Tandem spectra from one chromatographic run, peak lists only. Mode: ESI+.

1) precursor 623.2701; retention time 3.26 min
strong (>30%): 219.118 253.128 271.140 335.207 353.218
medium (5-30%): 213.098 215.113 231.109 243.144 303.338 317.194 371.227

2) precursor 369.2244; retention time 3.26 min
strong (>30%): 369.227
medium (5-30%): 229.075 269.106 327.081 333.171 351.180 364.003
weak (<5%): 56.966 116.066 183.100 213.080 231.092 239.096 241.087 241.113 247.087 249.804 251.096 259.123 268.076 287.119 299.993 303.313 314.094 345.031 345.995 347.172 351.002

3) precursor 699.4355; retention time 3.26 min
strong (>30%): 369.195
medium (5-30%): 229.074 241.113 247.085 251.097 269.106 303.346 333.174 350.998 351.183 387.205
weak (<5%): 67.078 70.066 86.097 131.136 183.149 226.944 239.094 252.091 258.765 259.121 287.116 354.656 410.221 495.119 699.441

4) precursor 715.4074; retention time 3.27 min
strong (>30%): 245.047 267.068 285.078 349.146
medium (5-30%): 227.038 229.052 257.082 271.062 275.058 283.060 303.331 308.092 345.027 367.157 385.172 603.039
weak (<5%): 331.137 411.231 437.833

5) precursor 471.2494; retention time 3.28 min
strong (>30%): 217.151 471.249
medium (5-30%): 81.062 303.323 329.236 341.185

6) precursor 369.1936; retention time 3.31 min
strong (>30%): 229.075 269.106 333.173 351.183 369.193
medium (5-30%): 56.966 213.080 231.089 239.096 241.111 243.091 247.086 251.095 255.090 259.122 287.117 327.078
weak (<5%): 83.086 183.100 211.065 217.076 257.104 292.123 303.308 303.344 309.077 315.163

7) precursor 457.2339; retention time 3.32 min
strong (>30%): 457.234
medium (5-30%): 218.265 300.996 301.120 303.320 327.171 343.129
weak (<5%): 314.816 403.092

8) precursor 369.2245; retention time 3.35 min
strong (>30%): 229.075 269.106 333.174 351.183 369.226
medium (5-30%): 56.966 213.080 231.090 239.096 241.111 247.085 251.095 255.090 259.121 287.115 327.078
weak (<5%): 83.086 183.099 199.065 203.059 209.116 211.064 217.075 225.080 237.080 243.089 257.105 258.079 259.092 284.073 292.123

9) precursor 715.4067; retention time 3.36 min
strong (>30%): 245.047 267.068 285.078 349.146
medium (5-30%): 229.052 257.083 283.063 367.157 385.165
weak (<5%): 72.938 201.036 227.037 237.058 241.052 243.032 249.057 255.067 259.062 265.051 267.101 268.068 271.062 273.042 275.058 303.336 308.094 331.134 350.146 369.196

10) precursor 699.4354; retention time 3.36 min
strong (>30%): 369.195
medium (5-30%): 229.075 269.106 333.174 351.184 387.205
weak (<5%): 241.110 247.085 251.095 259.121 287.116 410.220

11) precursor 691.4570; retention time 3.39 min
strong (>30%): 353.230
medium (5-30%): 303.320 335.216 354.232 361.216
weak (<5%): 71.891 157.122 205.975

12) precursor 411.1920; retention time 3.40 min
strong (>30%): 411.191
medium (5-30%): 188.069 281.128 303.315 327.077 351.212 370.195 375.137 382.432

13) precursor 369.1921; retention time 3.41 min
strong (>30%): 229.075 269.106 333.173 351.183 369.194
medium (5-30%): 56.965 199.063 211.064 213.080 231.090 241.110 247.085 251.095 255.090 259.122 287.116 327.078
weak (<5%): 83.086 171.032 183.099 217.074 225.079 227.059 237.079 239.095 243.090 255.119 257.103 258.076 292.122 303.322 315.163

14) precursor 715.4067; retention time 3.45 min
strong (>30%): 245.047 349.146 367.156
medium (5-30%): 227.037 243.031 267.068 275.058 285.079 331.135 385.167
weak (<5%): 72.938 215.036 225.020 229.052 257.084 259.063 263.057 268.064 271.063 273.043 283.059 303.335 350.147 386.169 390.176

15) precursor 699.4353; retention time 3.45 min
strong (>30%): 369.195
medium (5-30%): 229.075 247.085 333.174 351.184 387.204
weak (<5%): 211.064 219.106 229.052 258.079 269.106

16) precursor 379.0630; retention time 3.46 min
strong (>30%): 257.026 285.021 379.063
medium (5-30%): 219.092 219.118 241.050
weak (<5%): 52.934 192.020

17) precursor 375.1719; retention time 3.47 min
strong (>30%): 375.170
medium (5-30%): 174.067 217.081 229.055 253.056 303.330 311.108 339.101 342.091 357.112
weak (<5%): 55.084 62.928 80.900 173.060 223.047 329.257

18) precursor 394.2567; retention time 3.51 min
strong (>30%): 394.257
medium (5-30%): 110.081 189.072 219.099 219.123 264.157

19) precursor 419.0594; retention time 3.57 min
strong (>30%): 207.071 419.059
medium (5-30%): 57.071 162.037 164.016 165.024 178.032 179.039 190.067 206.063 214.067 262.044 298.978 299.310 303.326 312.995 341.028
weak (<5%): 214.183

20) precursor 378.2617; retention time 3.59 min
strong (>30%): 378.263
medium (5-30%): 148.120 219.109 273.128 303.332 355.205

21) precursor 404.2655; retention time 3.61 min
strong (>30%): 136.062
medium (5-30%): 90.165 142.608 179.754 204.738 303.327

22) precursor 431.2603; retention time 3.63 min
strong (>30%): 431.263
medium (5-30%): 82.006 119.086 219.785 222.126 303.322 371.237 387.715

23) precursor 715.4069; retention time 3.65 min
strong (>30%): 267.068 285.079 367.157 385.167
medium (5-30%): 229.053 241.050 245.048 255.068 257.083 303.319 308.094 349.146
weak (<5%): 90.941 90.948 212.897 239.074 268.070 275.058 386.177

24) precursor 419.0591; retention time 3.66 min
strong (>30%): 207.071 419.059
medium (5-30%): 164.016 165.025 178.032 179.040 190.069 206.063 214.068 298.981 312.996 341.027
weak (<5%): 57.070 59.901 77.973 133.864 148.020 162.037 186.037 190.032 232.080 241.078 259.090 286.980 303.343 316.992 319.112 329.028 359.037

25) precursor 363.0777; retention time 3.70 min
strong (>30%): 363.076
medium (5-30%): 256.016 263.130
weak (<5%): 175.049 214.993 236.117 241.008 251.127 354.849

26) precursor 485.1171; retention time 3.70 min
strong (>30%): 365.075
medium (5-30%): 219.103 258.013 263.129 313.068 347.153 401.790 423.835 441.843
weak (<5%): 51.941 62.968 105.903 125.153 236.117 243.003 323.814 349.149 365.127 440.852 479.823

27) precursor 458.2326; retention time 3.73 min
strong (>30%): 239.107
medium (5-30%): 174.128 220.133
weak (<5%): 120.081 224.083 303.324 420.277

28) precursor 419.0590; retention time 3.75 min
strong (>30%): 206.063 207.071 341.028 419.059
medium (5-30%): 165.024 178.032 190.069 214.068 231.095 232.079 241.078 259.089 262.046 329.027 359.038
weak (<5%): 57.071 178.068 186.037 229.080 230.087 236.030 258.082 277.056 298.981 305.051 319.111

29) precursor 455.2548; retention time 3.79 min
strong (>30%): 455.256
medium (5-30%): 217.913 303.333 325.192 381.181 437.242
weak (<5%): 126.097 278.771 301.218 419.250

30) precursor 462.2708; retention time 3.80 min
strong (>30%): 136.062
medium (5-30%): 193.123 219.108 462.265
weak (<5%): 209.128 209.211 303.330

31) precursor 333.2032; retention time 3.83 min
strong (>30%): 333.203
medium (5-30%): 174.128 217.770 303.323 305.093
weak (<5%): 101.998 161.098

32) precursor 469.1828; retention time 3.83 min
strong (>30%): 133.065 469.182
medium (5-30%): 136.038 150.023 158.977 176.943 196.016 206.037 239.022 241.006 251.022 267.949 303.336 319.116 354.939 426.956
weak (<5%): 52.910 115.055 132.057 198.832 248.829 291.992

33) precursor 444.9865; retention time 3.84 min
strong (>30%): 98.976 116.986 134.996
medium (5-30%): 56.966 74.931 153.007 170.060 177.066 202.123 205.029 219.103 221.012 234.018 251.021 402.979 442.841
weak (<5%): 76.930 89.932 140.002 177.035 245.244 420.329

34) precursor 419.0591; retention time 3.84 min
strong (>30%): 57.071 148.021 165.024 298.980 419.059
medium (5-30%): 136.021 164.017 172.021 181.029 181.978 189.048 190.032 218.108 219.998 257.000 286.980 316.991 335.001
weak (<5%): 85.065 88.957 107.049 136.063 148.075 178.032 189.024 207.071 217.042 263.003 282.030

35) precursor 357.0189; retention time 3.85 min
strong (>30%): 64.033 91.057 151.945 158.156 182.880 192.070 209.202 219.118 243.186 289.987 303.341 327.736 357.018

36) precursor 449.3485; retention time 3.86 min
strong (>30%): 74.097 376.259
medium (5-30%): 57.071 302.187
weak (<5%): 209.128 292.202 293.184 449.346

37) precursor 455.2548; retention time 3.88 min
strong (>30%): 455.255
medium (5-30%): 217.978 325.190
weak (<5%): 65.908 76.015 118.006 118.108 150.023 167.120 196.094 233.920 251.930 301.017 303.322 325.152 381.183 437.248

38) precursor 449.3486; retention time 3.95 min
strong (>30%): 74.097 376.259
medium (5-30%): 57.071 302.186
weak (<5%): 209.128 292.202 293.186 449.351

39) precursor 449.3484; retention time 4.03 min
strong (>30%): 74.097 376.259
medium (5-30%): 57.071 302.186
weak (<5%): 209.128 292.202 293.186

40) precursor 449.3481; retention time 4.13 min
strong (>30%): 74.097 376.259
medium (5-30%): 57.071 302.186
weak (<5%): 209.128 292.201 293.186 449.348

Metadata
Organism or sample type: Staphylococcus
MS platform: Q Exactive HF
Preparation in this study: Butanol extraction of culture supernatant; LC-MS/MS on Q Exactive HF.
Project: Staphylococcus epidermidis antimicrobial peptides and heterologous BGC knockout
